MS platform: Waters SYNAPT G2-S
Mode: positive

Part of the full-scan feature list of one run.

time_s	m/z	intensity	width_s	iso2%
444	219.138	6.3e2	8	-
445	633.355	1.2e3	5	-
445	350.254	1.0e3	24	-
445	336.251	5.4e2	9	-
446	186.186	4.5e2	7	-
448	348.325	4.0e2	4	-
451	268.263	7.5e3	6	-
451	337.235	7.1e2	11	-
451	674.504	3.6e2	6	-
454	346.309	1.6e3	5	-
455	307.188	1.4e3	8	-
456	435.196	9.5e2	3	-
456	351.256	3.3e2	28	-
457	323.161	6.3e2	10	-
458	175.133	6.0e3	3	-
458	103.075	5.9e3	3	-
458	359.239	1.7e3	3	-
458	375.214	1.2e3	3	-
458	337.259	4.2e2	3	-
460	357.167	5.4e2	12	-
460	228.268	4.6e2	3	-
460	347.183	4.1e2	5	-
463	320.256	6.8e2	5	-
464	732.543	5.5e2	4	-
464	242.284	5.1e2	3	-
465	334.235	9.8e2	9	-
466	494.323	4.9e3	3	-
466	839.288	2.7e3	3	-
466	823.310	2.2e3	6	-
466	818.358	2.0e3	3	-
466	976.498	5.1e2	11	-
468	793.584	4.0e2	6	-
470	337.273	1.7e3	6	-
470	200.200	5.0e2	7	-
471	974.495	2.0e3	20	-
471	184.073	1.0e3	8	-
473	979.454	3.6e2	5	-
473	812.437	3.4e2	32	-
474	568.339	2.2e3	5	-
474	480.344	9.9e2	3	-
474	355.285	6.3e2	6	-
474	263.237	4.7e2	5	-
475	516.239	6.1e2	7	-
476	337.273	1.7e3	4	-
476	314.284	1.1e3	4	-
476	790.587	6.1e2	4	-
476	269.209	3.4e2	3	-
477	289.154	2.3e3	5	-
477	104.107	1.1e3	3	-
477	298.348	1.1e3	3	-
478	279.232	4.4e2	17	-
479	365.135	2.5e3	5	-
479	374.342	4.2e2	13	-
479	241.217	3.6e2	8	-
480	263.199	3.4e2	8	-
481	212.237	8.3e2	3	-
481	119.086	5.6e2	7	-
481	318.242	5.2e2	6	-
481	413.265	3.3e2	12	-
482	975.501	4.8e2	15	-
482	304.302	3.6e2	12	-
482	810.425	3.1e2	25	-
483	468.345	1.7e3	9	-
483	397.160	3.9e2	8	-
483	796.407	3.5e2	14	-
483	413.132	3.3e2	8	-
484	357.170	5.3e2	9	-
484	282.280	4.9e2	15	-
484	400.361	4.2e2	4	-
484	579.292	3.4e2	8	-
486	413.136	8.8e2	6	-
486	351.193	5.8e2	8	-
486	325.213	5.4e2	7	-
486	972.480	4.2e2	13	-
486	479.263	3.9e2	7	-
486	397.164	3.3e2	12	-
487	381.109	2.3e3	6	11
487	163.076	7.0e2	6	-
487	105.034	6.5e2	5	-
487	631.890	3.9e2	5	-
488	240.269	5.2e3	3	-
488	335.219	1.6e3	7	-
488	561.229	1.2e3	4	-
488	577.204	7.3e2	3	-
488	565.353	6.0e2	3	-
489	283.263	2.4e3	4	-
489	313.234	9.7e2	4	-
489	528.409	6.8e2	3	-
489	269.209	6.2e2	5	-
489	313.273	5.8e2	6	-
489	489.288	4.8e2	6	-
490	437.206	7.6e3	3	-
490	400.253	3.2e3	3	-
490	454.292	2.6e3	3	-
490	429.281	1.6e3	6	-
490	820.568	1.0e3	5	-
490	709.412	7.8e2	8	-
490	864.589	4.9e2	6	-
490	753.431	3.1e2	6	-
490	263.237	3.1e2	13	-
491	688.483	7.0e3	7	8
491	473.308	6.1e3	4	4
491	395.206	5.7e3	3	-
491	732.509	4.4e3	6	9
491	484.254	3.1e3	4	-
491	286.310	2.3e3	4	-
491	776.536	2.2e3	6	-
491	451.325	1.8e3	8	-
491	467.226	1.2e3	5	-
491	820.557	9.3e2	11	-
491	777.537	8.3e2	5	-
491	445.256	7.7e2	7	-
491	693.437	4.4e2	7	-
492	227.200	4.1e3	8	-
492	522.354	2.6e3	3	-
492	489.281	2.0e3	6	-
492	665.385	1.4e3	9	17
492	671.455	7.0e2	7	-
492	753.442	5.6e2	3	-
492	383.278	3.1e2	4	-
492	389.288	3.1e2	5	-
493	556.405	6.5e3	9	9
493	539.377	5.6e3	6	4
493	495.351	5.5e3	5	-
493	533.308	4.4e3	4	10
493	512.378	3.2e3	8	-
493	577.335	2.6e3	6	16
493	621.360	2.0e3	7	-
493	627.430	1.1e3	7	-
493	649.411	9.2e2	7	-
493	540.375	6.2e2	9	-
493	555.291	5.5e2	10	-
493	341.315	5.0e2	4	-
493	978.385	4.7e2	5	-
493	317.210	4.0e2	3	-
494	372.347	5.4e3	3	-
494	561.360	4.7e3	5	-
494	583.405	2.6e3	6	-
494	605.386	2.0e3	8	6
494	400.340	1.4e3	3	-
494	277.214	5.3e2	13	-
495	272.259	1.7e3	3	-
495	962.420	4.0e2	5	-
497	301.141	6.1e3	5	-
497	304.300	9.6e2	5	-
498	320.256	8.1e2	7	-
498	428.373	8.0e2	7	-
500	504.342	1.9e3	4	-
502	416.372	1.1e3	6	-
502	279.232	7.2e2	6	-
502	378.261	6.5e2	4	-
502	413.265	5.1e2	8	-
502	810.427	4.4e2	9	-
502	485.394	3.2e2	7	-
503	796.410	5.6e2	18	-
503	359.371	4.5e2	5	-
503	319.225	3.2e2	14	-
504	349.235	3.8e2	4	-
505	614.447	2.0e3	3	-
505	658.473	1.1e3	5	-
505	369.383	1.1e3	4	-
505	818.612	5.3e2	5	-
506	582.376	2.7e3	5	-
506	733.519	3.7e2	13	-
506	776.541	3.1e2	6	-
507	227.201	5.3e3	4	-
507	526.396	1.8e3	3	-
507	371.221	5.4e2	5	-
507	483.371	5.3e2	6	-
507	600.470	4.0e2	9	-
507	584.399	3.7e2	5	-
508	597.083	3.7e3	3	-
508	508.375	2.9e3	4	-
508	283.224	2.2e3	5	-
508	228.232	1.8e3	5	-
508	766.535	4.7e2	4	-
509	678.477	1.6e3	5	-
509	722.504	9.5e2	4	-
509	730.495	5.6e2	4	-
509	365.138	4.2e2	6	-
509	327.249	4.0e2	5	-
509	343.224	3.8e2	6	-
510	634.451	2.1e3	5	-
510	268.300	1.5e3	3	-
510	642.441	5.5e2	5	-
510	329.189	5.0e2	6	-
510	598.411	4.4e2	7	-
510	686.467	4.2e2	4	-
510	269.248	3.4e2	4	-
511	590.425	2.9e3	4	-
511	546.398	2.2e3	6	-
511	313.214	1.2e3	4	-
511	598.419	4.3e2	4	-
511	428.371	3.5e2	6	-
511	291.231	3.4e2	5	-
512	502.373	2.1e3	4	-
512	331.224	1.6e3	5	-
512	458.348	1.1e3	8	-
512	441.320	8.6e2	4	-
512	391.224	6.9e2	5	-
512	347.197	5.3e2	7	-
512	485.347	5.2e2	5	-
512	227.128	3.8e2	7	-
512	301.076	3.3e2	14	-
513	375.250	1.1e3	5	-
513	397.294	1.1e3	4	-
513	458.344	6.3e2	7	-
513	271.155	4.9e2	5	-
514	566.381	5.0e3	4	-
515	369.347	7.2e2	5	-
515	814.559	4.6e2	10	-
516	312.362	6.9e3	5	-
516	363.250	1.4e3	7	-
516	309.202	1.2e3	4	-
516	428.375	1.1e3	10	-
516	324.325	8.9e2	6	-
516	363.154	5.4e2	11	-
516	551.351	3.8e2	9	-
518	400.378	2.5e3	5	-
518	366.240	9.1e2	6	-
518	379.224	7.1e2	6	-
518	818.602	6.2e2	23	-
518	457.269	3.6e2	7	-
519	350.266	1.8e3	8	-
519	282.279	9.4e2	10	-
519	305.244	4.3e2	23	-
520	592.396	7.1e2	6	-
521	297.240	2.6e3	5	-
521	776.574	1.4e3	6	-
521	702.537	7.2e2	5	-
522	732.545	2.0e3	6	-
522	383.362	8.4e2	4	-
523	644.493	3.5e3	4	-
523	688.519	2.2e3	3	-
523	444.402	6.9e2	3	-
524	600.467	6.1e3	4	-
524	672.525	1.4e3	5	-
525	662.445	3.4e2	5	-
526	297.240	6.4e3	3	-
526	451.363	5.2e3	4	-
526	618.419	4.5e2	4	-
526	496.389	3.9e2	6	-
526	283.263	3.2e2	17	-
527	407.336	7.6e3	4	-
527	341.266	4.8e3	4	-
527	424.362	3.5e3	3	-
527	151.097	2.9e3	4	-
527	319.284	2.8e3	4	-
527	357.240	2.6e3	4	-
527	133.086	1.3e3	3	-
527	195.123	1.2e3	4	-
527	429.260	9.4e2	4	-
527	401.265	8.6e2	6	-
527	445.233	8.5e2	3	-
527	737.259	7.5e2	7	-
527	177.113	5.1e2	5	-
527	239.149	4.0e2	21	-
527	574.396	3.9e2	4	-
528	818.610	7.3e2	5	-
528	443.333	3.6e2	9	-
529	362.302	7.5e2	5	-
529	530.368	6.2e2	4	-
529	399.216	3.4e2	13	-
530	486.342	9.6e2	3	-
530	489.210	6.8e2	13	-
530	533.314	3.3e2	16	-
531	367.245	1.0e3	8	-
531	442.317	5.7e2	4	-
531	483.411	5.2e2	8	-
531	571.460	4.4e2	15	-
531	842.589	4.2e2	6	-
531	566.384	3.4e2	6	-
531	306.280	3.2e2	22	-
532	798.555	5.9e2	5	-
532	357.213	4.2e2	13	-
534	427.245	8.9e2	5	-
534	754.528	8.7e2	5	-
534	429.260	8.1e2	7	-
534	443.220	7.2e2	5	-
534	263.236	3.2e2	15	-
535	730.566	1.3e3	7	-
535	794.587	7.1e2	11	-
535	812.579	5.4e2	8	-
535	425.407	4.7e2	7	-
535	194.118	3.6e2	16	-
536	327.230	7.7e2	7	-
536	313.184	6.4e2	16	-
536	133.064	5.5e2	11	-
536	666.482	5.1e2	7	-
536	592.439	4.3e2	11	-
536	834.613	4.0e2	9	-
536	512.377	3.2e2	9	-
537	397.379	1.8e3	5	-
537	818.605	1.5e3	15	-
537	510.392	1.3e3	3	-
537	377.169	1.1e3	8	-
537	311.127	8.6e2	9	-
537	724.519	8.0e2	10	-
537	768.546	7.1e2	10	-
537	834.616	6.4e2	7	-
537	812.442	5.5e2	36	-
537	638.392	4.7e2	9	-
537	393.145	4.6e2	11	-
537	421.233	3.7e2	10	-
538	311.256	5.6e3	6	-
538	340.394	1.7e3	4	-
538	746.561	1.6e3	4	11
538	680.494	1.0e3	6	-
538	790.589	8.3e2	7	-
538	636.469	6.9e2	7	-
538	489.289	4.3e2	13	-
538	638.385	4.1e2	6	-
538	597.395	3.8e2	8	-
538	682.505	3.5e2	17	-
538	865.689	3.4e2	12	-
538	882.684	3.4e2	32	-
538	561.364	3.3e2	15	-
539	702.534	2.6e3	4	8
539	703.539	9.5e2	8	-
539	371.255	9.2e2	7	-
539	908.716	4.7e2	14	-
539	335.168	3.6e2	42	-
539	536.613	3.1e2	13	-
539	579.663	3.1e2	12	-
540	658.509	2.9e3	4	-
540	427.246	1.3e3	4	-
540	443.219	8.2e2	8	-
540	327.100	8.0e2	9	-
540	343.074	6.7e2	8	-
540	591.215	3.8e2	15	-
540	512.418	3.5e2	17	-
540	747.558	3.4e2	16	-
540	578.437	3.1e2	6	-
541	570.456	4.7e3	4	-
541	256.264	3.4e3	6	-
541	614.483	3.1e3	4	-
541	445.264	9.0e2	13	-
541	437.286	9.0e2	5	-
541	386.400	6.6e2	3	-
542	526.431	7.8e3	4	-
542	908.704	9.1e2	24	27
542	509.406	7.0e2	5	-
542	391.284	4.7e2	6	-
542	453.258	3.9e2	4	-
542	689.480	3.2e2	9	-
543	482.404	6.2e3	3	-
543	438.378	5.3e3	4	-
543	896.464	2.9e3	3	-
543	465.379	2.3e3	3	-
543	337.234	2.2e3	5	-
543	355.282	2.1e3	4	-
543	171.138	2.0e3	5	-
543	333.301	1.8e3	5	-
543	441.260	1.5e3	4	-
543	371.255	1.3e3	4	-
543	151.097	1.2e3	5	-
543	415.282	9.1e2	5	-
543	838.659	8.3e2	21	-
543	443.334	7.9e2	3	-
543	459.309	7.4e2	8	-
543	489.206	6.9e2	11	-
543	312.260	6.4e2	7	-
543	394.353	5.9e2	5	-
543	909.706	5.5e2	26	-
544	725.254	1.2e3	3	-
544	411.394	6.1e2	9	-
544	732.519	6.0e2	11	-
544	952.730	5.9e2	20	-
544	720.305	5.6e2	3	-
544	337.105	4.6e2	34	-
545	282.279	1.4e3	7	-
545	789.613	5.8e2	8	-
545	480.329	5.4e2	5	-
545	578.658	5.2e2	8	-
545	350.255	4.0e2	57	-
546	598.628	3.4e3	10	12
546	279.093	1.8e3	260	-
546	516.424	6.7e2	6	-
546	815.565	6.1e2	8	-
546	236.167	5.6e2	12	-
546	510.402	5.2e2	6	-
546	784.589	4.7e2	25	-
546	535.248	4.5e2	8	-
546	557.406	4.0e2	20	-
546	796.736	3.6e2	12	-
546	824.771	3.4e2	13	-
546	399.251	3.2e2	22	-
546	455.334	3.2e2	7	-
546	732.498	3.2e2	9	-
548	814.572	2.9e3	5	-
548	830.550	1.4e3	5	-
548	458.470	1.3e3	5	-
548	819.610	9.6e2	14	-
548	836.617	9.4e2	8	-
548	395.206	8.1e2	16	-
548	522.596	6.0e2	15	-
548	325.210	5.0e2	13	-
548	376.319	4.1e2	12	-
548	575.104	4.0e2	15	-
548	785.591	3.9e2	22	-
